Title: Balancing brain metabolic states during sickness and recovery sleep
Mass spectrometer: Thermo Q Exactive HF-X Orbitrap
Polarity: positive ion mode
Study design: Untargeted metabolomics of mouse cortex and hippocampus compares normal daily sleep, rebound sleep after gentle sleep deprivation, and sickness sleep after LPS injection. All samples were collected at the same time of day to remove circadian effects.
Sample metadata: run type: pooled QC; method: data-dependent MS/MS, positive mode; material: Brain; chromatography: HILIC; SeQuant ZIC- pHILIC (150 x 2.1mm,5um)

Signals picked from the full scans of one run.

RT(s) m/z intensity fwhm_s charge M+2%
979 252.0494 4.0e5 23 - -
979 318.7833 3.1e5 9 - -
980 372.7516 1.1e6 11 - -
980 476.7436 7.9e5 10 - -
980 576.7000 7.0e5 9 1 46
980 94.9369 5.0e5 9 - -
980 514.6996 5.0e5 10 1 59
980 176.8938 4.8e5 9 - -
980 178.8791 4.7e5 9 - -
980 176.8717 3.4e5 10 - -
980 466.7066 3.4e5 16 - -
980 776.6116 3.4e5 9 - -
981 452.6991 1.5e6 11 - -
981 243.9805 8.7e5 17 - -
981 552.6554 4.8e5 9 - -
981 176.8809 4.4e5 8 - -
981 590.7073 3.8e5 14 - -
981 510.6636 3.4e5 12 - -
983 504.6623 4.8e5 14 - -
983 119.0855 3.7e5 62 - -
984 490.7510 7.1e5 15 - -
984 422.7165 6.1e5 15 - -
984 368.7483 4.5e5 15 - -
984 198.9227 4.4e5 19 - -
984 690.6632 3.2e5 14 - -
985 366.7503 1.1e6 16 - -
985 390.7947 7.6e5 16 - -
985 330.7925 6.1e5 17 - -
985 428.7506 3.8e5 16 - -
986 328.7944 2.3e6 17 - -
987 292.8367 9.0e5 19 - -
988 290.8386 4.5e6 20 - -
988 542.7142 8.6e5 8 - -
988 642.6703 3.7e5 8 - -
988 504.7582 1.3e6 8 - -
988 526.7402 5.2e5 8 - -
988 718.6778 3.6e5 7 - -
988 544.7122 3.4e5 7 - -
989 254.8808 1.0e6 22 - -
989 506.7563 3.5e5 10 - -
990 132.1019 2.4e6 13 - -
990 466.8024 1.9e6 8 - -
990 680.7219 5.7e5 7 - -
990 468.8004 3.8e5 9 - -
990 176.9896 3.3e5 4 - -
991 194.0845 3.0e6 4 - -
991 274.8646 1.8e6 10 - -
991 488.7842 8.7e5 7 - -
991 642.7662 8.5e5 6 - -
992 428.8466 2.8e6 10 - -
992 664.7481 5.2e5 7 - -
993 236.9089 2.9e6 15 - -
993 450.8283 1.3e6 9 - -
993 472.8104 3.8e5 9 - -
993 430.8443 3.7e5 9 - -
993 277.0947 3.3e5 26 - -
994 135.1015 3.2e6 23 - -
994 604.8103 8.9e5 10 - -
994 626.7922 8.0e5 9 - -
994 258.8908 4.7e5 12 - -
994 780.7739 3.7e5 12 - -
994 802.7564 3.6e5 8 - -
994 390.8905 2.6e6 31 1 6
995 412.8725 2.1e6 20 - -
995 434.8545 5.5e5 16 - -
995 176.9664 4.3e5 13 - -
996 764.8006 5.1e5 29 - -
996 610.8182 4.5e5 19 - -
996 176.9895 3.6e5 4 - -
997 588.8363 1.2e6 29 - -
997 212.0889 3.2e5 15 - -
998 122.0811 2.4e6 21 - -
998 566.8544 1.1e6 44 - -
999 742.8181 7.0e5 56 - -
1000 220.9350 9.5e5 44 - -
1000 176.9518 4.4e5 15 - -
1002 176.9668 5.5e5 10 - -
1002 176.9673 5.9e5 7 - -
1004 176.9757 6.3e5 33 - -
1005 122.0811 2.8e6 3 - -
1005 396.8986 1.0e6 48 - -
1005 196.0019 4.3e5 154 - -
1006 135.1015 3.3e6 16 - -
1006 572.8623 8.9e5 43 - -
1006 176.9908 4.7e5 12 - -
1007 98.9841 1.1e6 9 - -
1007 176.9665 6.5e5 10 - -
1007 176.9530 5.0e5 11 - -
1007 748.8270 4.3e5 41 - -
1008 122.0811 2.9e6 16 - -
1008 212.0891 3.9e5 19 - -
1009 176.9898 5.6e5 9 - -
1009 212.1194 3.2e5 19 - -
1012 902.8095 3.4e5 117 - -
1013 190.1073 7.0e5 165 - -
1015 98.9841 1.2e6 10 - -
1016 374.9166 4.9e6 147 - -
1017 176.9669 6.0e5 15 - -
1017 176.9516 5.5e5 13 - -
1017 212.0893 3.7e5 17 - -
1018 176.9675 5.2e5 4 - -
1021 132.1018 3.0e6 7 - -
1021 157.1223 5.9e5 307 - -
1022 194.0845 4.6e6 32 - -
1022 171.1128 3.0e6 124 - -
1022 158.9606 2.7e6 28 - -
1022 114.0662 2.7e6 32 - -
1022 136.0215 2.1e6 36 - -
1022 176.9739 1.6e6 3 - -
1022 98.9841 1.5e6 18 - -
1023 308.0907 5.2e5 149 - -
1024 280.9934 4.8e5 159 - -
1026 176.9665 7.4e5 14 - -
1026 212.0891 4.5e5 26 - -
1026 352.9222 3.3e5 22 - -
1027 176.9897 5.3e5 25 - -
1028 726.8451 1.0e6 138 - -
1029 550.8804 2.8e6 143 - -
1030 104.0705 5.0e6 20 - -
1030 135.1015 4.6e6 31 - -
1030 124.0968 3.5e6 90 - -
1030 122.0811 3.1e6 5 - -
1030 132.1018 2.9e6 24 - -
1030 86.0600 1.4e6 111 - -
1030 111.1168 9.0e5 379 - -
1030 101.0597 8.7e5 299 - -
1032 352.9225 3.4e5 11 - -
1033 176.9770 3.5e5 29 - -
1034 176.9510 4.3e5 4 - -
1035 217.9977 4.3e6 71 1 -
1035 124.0869 9.4e5 50 - -
1039 104.0705 3.7e6 9 - -
1039 177.9745 1.0e6 150 - -
1039 97.0648 3.1e5 176 - -
1040 158.9606 2.6e6 26 - -
1040 98.9841 1.1e6 5 - -
1044 185.1536 3.5e5 318 - -
1046 352.9219 3.1e5 14 - -
1047 176.9665 6.1e5 15 - -
1047 212.0897 4.0e5 30 - -
1049 195.0877 3.8e5 176 - -
1049 104.0705 5.5e6 13 - -
1049 135.1015 4.2e6 6 - -
1049 122.0811 3.0e6 6 - -
1049 132.1019 2.6e6 7 - -
1049 114.0662 2.6e6 32 - -
1049 86.0600 1.4e6 394 - -
1049 74.0600 8.3e5 61 - -
1049 127.0753 5.5e5 237 - -
1053 122.0811 2.3e6 17 - -
1053 98.9841 1.2e6 28 - -
1055 132.1019 2.1e6 4 - -
1057 135.1015 2.9e6 4 - -
1057 176.9901 5.8e5 25 - -
1057 904.7704 3.3e5 31 - -
1061 104.0705 3.4e6 7 - -
1061 176.9667 6.3e5 26 - -
1061 212.0893 4.0e5 30 - -
1061 352.9225 3.3e5 39 - -
1063 352.9474 3.4e5 88 - -
1064 135.1015 3.0e6 7 - -
1064 132.1019 2.2e6 10 - -
1066 217.9977 3.6e6 10 - -
1067 369.9613 9.2e5 139 - -
1068 104.0705 3.4e6 4 - -
1068 212.0897 4.4e5 31 - -
1070 122.0811 2.2e6 3 - -
1070 176.9747 8.1e5 12 - -
1071 176.9670 6.4e5 24 - -
1075 217.9976 3.5e6 35 - -
1075 122.0811 2.2e6 10 - -
1076 880.8260 7.4e5 118 - -
1077 135.1015 3.0e6 9 - -
1078 176.9897 5.5e5 17 - -
1081 113.0596 3.6e5 166 - -
1082 118.0862 7.0e6 40 - -
1082 158.9606 3.4e6 92 - -
1082 171.1127 3.0e6 78 - -
1082 124.0968 2.8e6 17 - -
1082 114.0662 2.3e6 17 - -
1082 136.0215 1.9e6 55 - -
1082 98.9841 1.7e6 16 - -
1082 199.9871 1.4e6 147 - -
1082 129.0909 1.2e6 157 - -
1082 124.0869 8.8e5 35 - -
1082 127.1117 8.3e5 364 1 -
1082 212.0902 5.9e5 3 - -
1082 129.1273 3.6e5 161 - -
1082 217.1069 3.0e6 159 - -
1084 215.1641 7.4e5 468 - -
1084 176.9525 6.7e5 66 - -
1085 176.9666 8.6e5 21 - -
1087 178.9753 1.1e6 151 - -
1087 176.9907 5.7e5 8 - -
1087 212.1193 3.5e5 15 - -
1087 352.9469 3.2e5 23 - -
1088 98.9841 1.0e6 5 - -
1089 212.0698 3.5e5 26 - -
1089 176.9511 4.8e5 12 - -
1090 214.0990 4.2e5 162 - -
